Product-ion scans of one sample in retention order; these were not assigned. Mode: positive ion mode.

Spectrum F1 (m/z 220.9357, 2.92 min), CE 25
90.9776,100.00;179.9037,4.21;123.0813,4.12;203.1087,3.33;203.1802,2.85;133.1017,2.83;81.0707,2.78;203.1455,2.31;110.9233,2.26;107.0860,2.14;175.1489,2.11;168.9930,2.09

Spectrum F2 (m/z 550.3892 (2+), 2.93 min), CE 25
184.0743,100.00;550.3886,82.86;104.1079,68.95;532.3791,20.39;227.5241,6.07;301.5493,4.44;86.0974,4.02;76.7939,2.62;491.2891,2.51;243.3371,2.30;97.6535,2.28;323.7428,2.27;109.8790,2.16;230.2154,2.15;104.5828,2.06;126.2066,2.01

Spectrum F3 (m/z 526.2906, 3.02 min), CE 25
465.2370,100.00;184.0742,77.10;526.2878,71.09;104.1079,67.58;185.0774,29.32;186.0786,24.13;167.9804,23.23;105.1113,22.41;508.3689,20.06;341.3069,12.55;133.0863,5.70;89.0606,4.88;483.2453,4.67;327.2036,4.62;106.1130,3.89;86.0969,3.16;177.1123,2.10

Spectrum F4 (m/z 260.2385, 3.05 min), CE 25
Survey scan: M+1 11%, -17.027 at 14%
260.2384,100.00;236.9510,3.31;225.1133,2.53;195.9600,2.52;213.9713,1.59;83.9591,1.45;148.9692,1.35;94.0083,1.29

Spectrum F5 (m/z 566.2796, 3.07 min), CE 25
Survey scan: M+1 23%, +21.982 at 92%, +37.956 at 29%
477.2318,100.00;520.2736,59.33;459.2209,11.80;518.2597,11.13;495.2423,10.88;425.3287,7.68;152.9644,6.23;447.3205,6.22

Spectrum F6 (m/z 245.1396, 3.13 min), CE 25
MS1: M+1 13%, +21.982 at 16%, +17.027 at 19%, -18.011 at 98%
245.1379,100.00;189.1132,88.57;125.0968,72.12;97.1021,36.87;227.1281,24.29;83.0864,19.69;107.0863,16.61;133.1015,15.15;113.9644,12.38;135.1175,11.84;129.0558,10.99;143.1062,10.42;147.1177,10.22;119.0858,9.99;171.1031,9.94;111.0448,9.81;111.0808,9.44;135.0808,9.15;121.1021,9.09;224.2185,7.93;203.9603,7.56;81.0708,7.54;153.0542,7.07

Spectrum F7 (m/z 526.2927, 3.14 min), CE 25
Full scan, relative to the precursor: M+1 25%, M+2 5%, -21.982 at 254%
465.2371,100.00;526.2911,76.12;167.9804,21.07;104.1080,10.48;184.0742,10.36;341.3072,6.26;483.2475,5.39;185.0779,4.88;133.0868,3.71;186.0791,3.66;105.1113,3.54;327.2040,3.25;508.3693,2.88;89.0605,2.47;234.9977,2.37

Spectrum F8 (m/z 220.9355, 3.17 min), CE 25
90.9776,100.00;203.1800,3.76;203.1077,3.55;179.9039,2.80;175.1122,2.79;203.0713,2.64;119.0865,2.29;175.0770,2.27;179.1070,2.07

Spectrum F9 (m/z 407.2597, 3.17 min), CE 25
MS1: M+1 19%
366.2327,100.00;338.2377,37.62;407.2589,7.15;384.2414,3.98;356.2473,3.09;231.9446,2.89;82.1174,2.78;141.9229,2.78;295.0492,2.58;93.9253,2.55

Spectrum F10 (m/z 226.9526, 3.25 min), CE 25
90.9776,100.00;125.0966,11.86;158.9652,11.43;191.1079,9.63;167.0710,6.81;186.0590,6.63;107.0865,6.26;189.1131,6.14;109.1018,4.86;209.1544,4.79;97.1019,4.57;131.9749,4.53;163.1120,4.30;84.9606,4.10;210.1863,4.02;113.9643,4.00;209.1183,3.92;169.0857,3.86;181.1235,3.84;191.1423,3.66;93.0705,3.65;184.9701,3.62;143.9966,3.60;135.1176,3.56;135.0796,3.55;123.0812,3.49;111.0448,3.30;95.0866,3.27

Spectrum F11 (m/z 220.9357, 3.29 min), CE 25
90.9776,100.00;81.0708,2.51;161.1332,2.41;161.0965,2.40;93.0709,2.26;203.1083,2.01

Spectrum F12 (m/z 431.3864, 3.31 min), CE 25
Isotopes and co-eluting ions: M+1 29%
294.8797,100.00;164.9215,48.80;158.9642,45.43;226.9534,43.70;326.7702,42.46;90.9773,39.84;324.1695,39.18;95.0866,38.79;230.1824,38.13;228.1960,35.16;111.0814,34.35;354.1257,32.67

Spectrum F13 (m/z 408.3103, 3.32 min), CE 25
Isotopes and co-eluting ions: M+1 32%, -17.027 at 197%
250.1787,100.00;367.2368,68.12;81.0195,66.85;90.9777,47.66;266.1750,39.94;195.1240,32.81;89.0608,31.84;220.9362,30.49;164.1059,26.95;221.1768,26.34;192.1364,20.00;94.0273,19.35;109.8995,17.61;339.2434,16.99;219.8532,15.95;76.0021,15.17;213.8618,14.49;259.9682,14.49

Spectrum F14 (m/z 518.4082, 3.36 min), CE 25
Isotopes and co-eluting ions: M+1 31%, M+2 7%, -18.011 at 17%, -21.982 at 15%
483.3705,100.00;313.2743,79.64;227.1293,55.03;245.1383,48.56;459.2481,43.14;104.1076,34.18;189.1134,26.51;341.2681,19.48;289.7152,10.06;144.8826,9.22

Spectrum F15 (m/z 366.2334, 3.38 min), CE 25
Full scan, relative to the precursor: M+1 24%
338.2380,100.00;366.2317,82.76;320.2267,19.90;90.9775,9.53;88.1130,9.25;230.8589,6.09;356.2479,5.73

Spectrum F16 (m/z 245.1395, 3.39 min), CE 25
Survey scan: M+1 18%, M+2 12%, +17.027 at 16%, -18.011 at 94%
245.1384,100.00;189.1130,86.77;125.0971,86.72;97.1021,31.57;227.1294,19.29;83.0866,17.44;161.1338,16.61;113.9644,16.37;107.0864,14.34;133.1019,12.56;111.0813,12.19;125.0605,11.87;171.1020,10.52;97.0657,9.93;119.0865,9.75;153.0915,9.65;135.1176,9.54;147.1181,9.42;185.0819,9.05;143.0717,9.05;121.1021,8.65;167.1068,8.60;126.0644,8.11;139.0771,7.91;186.0852,7.71;93.0708,7.59;95.0866,7.26;218.7925,6.63

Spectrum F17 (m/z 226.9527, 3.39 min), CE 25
90.9776,100.00;158.9650,13.89;210.1852,11.67;189.1135,9.55;191.1075,9.05;125.0968,8.26;186.0592,7.24;163.1123,5.51;209.1179,4.67;113.9649,4.44;123.0810,4.39;81.0706,4.34;84.9607,4.24;121.1027,4.03;97.1020,3.99;107.0862,3.77;181.0865,3.67;135.0813,3.64;93.0708,3.17;131.9742,3.00;95.0863,2.98;222.0296,2.98;149.0968,2.87;184.9705,2.87;169.0870,2.85;109.1017,2.84;167.0712,2.74;181.1232,2.52

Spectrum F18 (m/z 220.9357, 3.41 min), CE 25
90.9775,100.00;203.1073,3.87;179.9034,3.57;119.0862,3.15;203.1452,2.84;150.9826,2.72;175.1134,2.71;95.0863,2.52;203.1807,2.38;93.0709,2.22;128.0927,2.14;110.9190,2.08;147.1180,2.02

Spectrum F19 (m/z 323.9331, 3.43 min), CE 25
228.1357,100.00;282.2800,67.68;232.9299,66.41;282.9077,58.25;261.1143,48.90

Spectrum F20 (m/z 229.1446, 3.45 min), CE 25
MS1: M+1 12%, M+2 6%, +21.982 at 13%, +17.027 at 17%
109.1020,100.00;229.1437,81.05;173.1181,37.33;123.0811,14.22;137.0599,13.17;81.0710,11.54;95.0866,10.98;155.1075,10.19;169.0869,9.78;119.0866,9.01;187.0981,8.87;147.1175,7.81;137.0967,7.65;83.0867,7.56;151.0766,7.50;155.0709,6.58;165.1279,5.22;173.0818,5.22;193.1244,5.04;109.0656,4.71;141.0918,4.56;99.0451,4.40;127.0765,4.31;165.0932,4.10;85.0661,3.85;133.1020,3.83;211.0970,3.82;91.0553,3.75

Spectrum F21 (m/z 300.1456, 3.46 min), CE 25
300.1456,100.00;169.9865,4.77;133.0867,3.00;216.9509,2.72;89.0601,2.64;164.8863,2.42;110.9212,2.20;82.9870,2.15

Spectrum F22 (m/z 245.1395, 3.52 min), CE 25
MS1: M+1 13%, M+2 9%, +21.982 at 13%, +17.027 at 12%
245.1377,100.00;125.0967,92.14;189.1129,87.99;97.1020,47.51;227.1288,19.38;83.0864,19.08;161.1330,17.76;107.0863,16.46;81.0708,15.32;113.9648,14.48;171.1027,13.05;121.1015,12.66;203.1291,12.35;129.0551,11.51;163.1486,10.50;111.0447,10.08;230.8668,9.86;189.1652,9.54;143.0709,8.73;135.0531,8.67;157.0871,8.58;163.1127,8.26;153.0925,8.16;90.0440,7.95;104.1279,7.73;95.0869,7.71

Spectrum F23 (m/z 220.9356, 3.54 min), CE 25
90.9775,100.00;203.1067,2.80;161.1333,2.62;203.1434,2.47;203.1805,2.45;179.9036,2.23;175.1123,2.10;178.9780,2.08;123.0817,2.05

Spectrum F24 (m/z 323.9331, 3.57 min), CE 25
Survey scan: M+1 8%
227.2051,100.00;232.9292,73.19;282.9078,68.85;193.0738,34.99;123.1221,33.23;177.0416,33.13

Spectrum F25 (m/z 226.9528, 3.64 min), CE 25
90.9776,100.00;158.9647,14.31;125.0970,11.30;191.1074,9.74;210.1861,9.54;186.0591,7.17;189.1136,6.16;184.9697,6.05;163.1121,4.94;107.0865,4.73;113.9648,4.61;123.0813,4.12;95.0862,3.99;121.1017,3.85;209.1189,3.79;97.1020,3.59;135.1174,3.58;209.1543,3.33;135.0815,3.31;84.9607,3.06;171.1024,3.02;81.0709,2.95;181.1230,2.91;111.0814,2.86;167.0720,2.51;139.0769,2.44;109.1025,2.43;149.0977,2.08

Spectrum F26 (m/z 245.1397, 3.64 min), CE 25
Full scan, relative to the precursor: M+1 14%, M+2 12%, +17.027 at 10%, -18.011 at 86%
245.1386,100.00;189.1131,84.77;125.0968,70.07;97.1022,38.77;83.0863,22.14;227.1286,19.35;81.0708,16.72;107.0867,13.75;131.9750,11.84;93.0709,10.58;119.0862,10.10;171.1017,9.99;153.0916,9.98;111.0814,9.91;143.0711,9.47;121.1014,9.37;203.1271,9.37;133.1020,9.14;175.0982,7.83;95.0861,7.78;113.9643,7.72;147.1173,7.68;161.1336,7.57;185.0810,7.52;109.1021,7.35;90.9777,5.98

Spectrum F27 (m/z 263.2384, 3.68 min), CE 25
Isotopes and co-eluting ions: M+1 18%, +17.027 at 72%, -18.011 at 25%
263.2358,100.00;245.2274,60.84;95.0864,33.35;109.1023,23.39;81.0708,21.68;227.2781,18.27;164.9211,14.86;121.1020,13.93;149.1334,13.15;107.0866,12.85;161.1341,12.41;147.1172,11.36;133.1021,11.27;93.0712,10.89;123.1177,10.51;245.1989,10.25;119.0864,9.09;97.1022,9.03;80.9487,8.84;79.0554,8.56;83.0869,8.44;203.1810,8.18;125.0969,7.88;135.1174,7.86;151.1125,7.59;95.0505,7.26;137.1335,7.03;123.0811,6.79

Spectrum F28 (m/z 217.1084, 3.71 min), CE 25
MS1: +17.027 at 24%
217.1065,100.00;173.0819,34.89;155.0709,30.42;143.0708,22.49;80.9488,19.12;111.0451,17.44;129.0553,7.80;115.0766,6.28;161.0812,6.16;133.1023,5.95;125.0602,5.69;90.9775,5.38;97.0654,4.88;101.0605,4.21;199.0966,4.06;200.0981,3.62;107.0864,3.50;119.0861,3.13;175.1480,3.10;121.1017,3.09;153.0910,2.94

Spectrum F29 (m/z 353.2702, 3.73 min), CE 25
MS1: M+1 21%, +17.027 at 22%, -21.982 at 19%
353.2741,100.00;279.2335,41.06;95.0864,38.99;81.0708,38.57;109.1021,28.32;121.1024,25.83;261.2205,25.32;123.1173,24.37;149.1333,23.86;135.1175,18.80;164.9223,18.41;293.2129,18.35;191.0148,16.02;251.2365,15.56;93.0707,15.12;145.1035,14.82;83.0863,14.58;243.2094,14.43

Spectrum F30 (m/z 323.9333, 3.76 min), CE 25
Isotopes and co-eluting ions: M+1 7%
250.9403,100.00;232.9285,97.02;283.0268,84.86;154.1261,84.03;282.9042,80.81;154.0461,76.27;290.9894,75.73;96.0282,75.24;103.0115,73.10;77.0532,72.22

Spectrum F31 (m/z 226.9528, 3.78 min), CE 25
90.9776,100.00;158.9647,12.67;125.0970,7.98;186.0591,7.74;191.1079,7.52;189.1126,7.04;167.0714,4.88;81.0709,4.19;163.1127,4.11;113.9646,4.00;184.9699,3.92;121.1022,3.75;181.1234,3.31;167.1074,3.27;123.0814,3.26;107.0863,3.23;84.9605,3.02;97.1023,3.00;181.0866,2.95;209.1186,2.95;135.1177,2.81;210.1868,2.80;143.9979,2.78;95.0866,2.69;83.0863,2.61;131.9753,2.59;209.1549,2.57;109.1022,2.51

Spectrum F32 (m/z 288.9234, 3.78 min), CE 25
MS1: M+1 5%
90.9777,100.00;220.9357,55.32

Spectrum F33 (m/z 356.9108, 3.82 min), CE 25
220.9353,100.00;90.9775,72.56;288.9228,47.12;95.0863,10.84;311.2939,10.83;230.0374,8.12;160.0054,7.86;150.0860,7.62;147.9558,7.27;123.9622,7.11;121.1014,6.77

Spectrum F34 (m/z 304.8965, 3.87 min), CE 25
90.9777,100.00;287.1660,15.30;106.9516,12.24;236.9075,10.36;113.0116,9.05;103.8693,7.92

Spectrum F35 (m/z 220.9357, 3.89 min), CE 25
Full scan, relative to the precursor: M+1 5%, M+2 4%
90.9776,100.00;175.1125,3.20;179.9038,3.05;203.1811,2.84;161.1331,2.24;203.1078,2.22;119.0863,2.14

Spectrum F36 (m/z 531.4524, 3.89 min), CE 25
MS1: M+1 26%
250.1787,100.00;228.7590,3.08;116.8822,2.64;93.0794,2.48

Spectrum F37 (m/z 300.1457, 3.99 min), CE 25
300.1458,100.00;169.9865,5.65;89.0604,3.53;265.1803,3.40;133.0865,3.31;189.7720,2.73;95.0860,2.71;265.2166,2.49;121.1012,2.46;83.0267,2.35;237.2876,2.34;220.9306,2.26;145.1210,2.15;205.0237,2.12;89.0950,2.08

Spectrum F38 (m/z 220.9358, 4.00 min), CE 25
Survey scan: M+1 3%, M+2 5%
90.9776,100.00;107.0867,2.78;196.9885,2.37;175.1123,2.23;203.1806,2.21;179.9039,2.05

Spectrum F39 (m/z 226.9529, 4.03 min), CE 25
90.9776,100.00;158.9647,13.59;191.1070,8.29;186.0592,7.58;125.0968,6.93;189.1131,6.30;84.9606,4.63;167.0713,4.55;209.1185,4.54;181.1233,4.30;107.0865,4.10;121.1023,4.02;209.1544,3.94;97.1017,3.86;113.9647,3.68;163.1123,3.49;123.0813,3.37;135.0816,3.22;109.1019,3.05;173.1330,2.83;135.1171,2.80;184.9706,2.78;173.0970,2.73;95.0862,2.67;93.0706,2.54;102.1287,2.49;100.1131,2.34;171.1018,2.34

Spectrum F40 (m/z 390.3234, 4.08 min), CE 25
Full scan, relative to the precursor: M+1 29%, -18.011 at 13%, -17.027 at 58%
355.2867,100.00;387.9177,33.64;283.9397,31.23;203.8349,30.59;95.0861,30.54

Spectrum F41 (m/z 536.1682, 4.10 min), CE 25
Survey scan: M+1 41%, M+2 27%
299.0630,100.00;167.0564,34.33;415.0383,29.35;344.9806,17.24;359.0302,15.87;281.0543,12.95;239.0973,9.07;91.0585,7.76;132.9316,6.85;144.8755,6.65;147.9747,6.64;145.9069,6.63;458.6648,6.63;110.8731,5.94

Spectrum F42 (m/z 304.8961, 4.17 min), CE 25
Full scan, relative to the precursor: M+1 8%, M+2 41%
90.9776,100.00;236.9085,11.36;106.9517,9.81;144.8853,9.57;259.2444,8.18;209.0894,7.53;84.1102,7.09

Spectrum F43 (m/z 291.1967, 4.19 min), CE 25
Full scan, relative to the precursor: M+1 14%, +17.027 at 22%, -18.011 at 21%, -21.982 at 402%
291.1955,100.00;159.0284,51.56;273.1836,40.21;245.1904,19.46;90.9772,12.87;222.9400,11.72;109.1016,11.60;164.9197,11.52;231.2525,11.35;273.1523,11.29;165.0919,11.21;263.2042,8.52;193.1233,8.23;161.0182,7.68;163.0771,7.14;251.8281,6.97;106.8758,6.68

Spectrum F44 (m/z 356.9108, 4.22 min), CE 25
220.9351,100.00;90.9777,60.99;288.9214,34.52;226.7841,24.23;109.1022,10.04;311.2942,9.92;174.8306,6.96

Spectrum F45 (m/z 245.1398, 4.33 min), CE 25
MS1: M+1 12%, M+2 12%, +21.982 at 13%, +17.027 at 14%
245.1380,100.00;189.1132,77.05;125.0971,72.95;97.1021,45.31;227.1286,18.81;133.1020,14.95;113.9647,14.03;83.0864,13.92;161.1337,13.84;107.0865,12.26;143.0707,11.51;111.0815,11.07;203.1294,10.80;111.0451,10.59;171.1024,9.84;175.1499,9.55;95.0862,9.25;147.1181,8.44;81.0710,8.34;143.1066,8.10;129.0552,7.97;131.9751,7.11;101.0357,7.07;161.1787,6.99;119.8910,6.82;125.0610,6.21;121.1016,6.05

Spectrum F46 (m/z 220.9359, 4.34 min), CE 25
90.9776,100.00;203.1074,3.23;168.9936,3.22;151.0757,2.19;179.9026,2.14;203.1805,2.14

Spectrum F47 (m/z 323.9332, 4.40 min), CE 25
231.6659,100.00;300.9168,85.68;120.5311,83.07;87.6372,71.89;301.5582,69.80;80.5930,69.54;316.6068,67.90

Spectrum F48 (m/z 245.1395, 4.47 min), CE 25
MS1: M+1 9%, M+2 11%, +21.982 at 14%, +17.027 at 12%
245.1383,100.00;189.1131,83.94;125.0967,64.75;97.1023,49.02;83.0864,20.98;227.1274,16.21;107.0864,15.86;133.1019,15.78;113.9645,15.28;171.1032,14.01;143.0709,12.46;161.1333,11.99;153.0915,11.66;111.0813,10.94;129.0555,10.35;139.8703,9.67;135.0809,9.65;175.0982,9.30;203.1278,8.62;147.1171,8.10;203.9583,8.02;196.8284,7.90;81.0708,7.84;131.0852,7.60;143.1076,6.73;138.8186,6.67

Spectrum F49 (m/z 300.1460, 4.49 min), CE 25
300.1454,100.00;81.0709,3.44;234.9615,3.34;265.1812,3.06;169.9861,2.98;133.0862,2.92;89.0604,2.91;95.0862,2.43;110.9107,2.39;109.1016,2.30;110.9183,2.25

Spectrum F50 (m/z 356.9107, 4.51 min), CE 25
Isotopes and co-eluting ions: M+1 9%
220.9355,100.00;90.9776,53.32;288.9229,39.14;311.2967,9.98;95.0866,7.64;83.0870,7.47;97.1026,6.98;151.1096,5.89

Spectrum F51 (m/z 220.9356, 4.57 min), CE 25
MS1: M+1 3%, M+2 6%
90.9775,100.00;179.9017,2.93;81.0710,2.71;175.1491,2.27;203.1796,2.17;107.0863,2.10

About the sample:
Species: Mus musculus
Mass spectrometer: Thermo Q Exactive Plus Orbitrap
Time: 16 weeks
Method: positive mode, reversed phase C18
Treatment: normal diet
Material: liver
Genotype: LBP overexpression knock-in (LBP KI/KI)
This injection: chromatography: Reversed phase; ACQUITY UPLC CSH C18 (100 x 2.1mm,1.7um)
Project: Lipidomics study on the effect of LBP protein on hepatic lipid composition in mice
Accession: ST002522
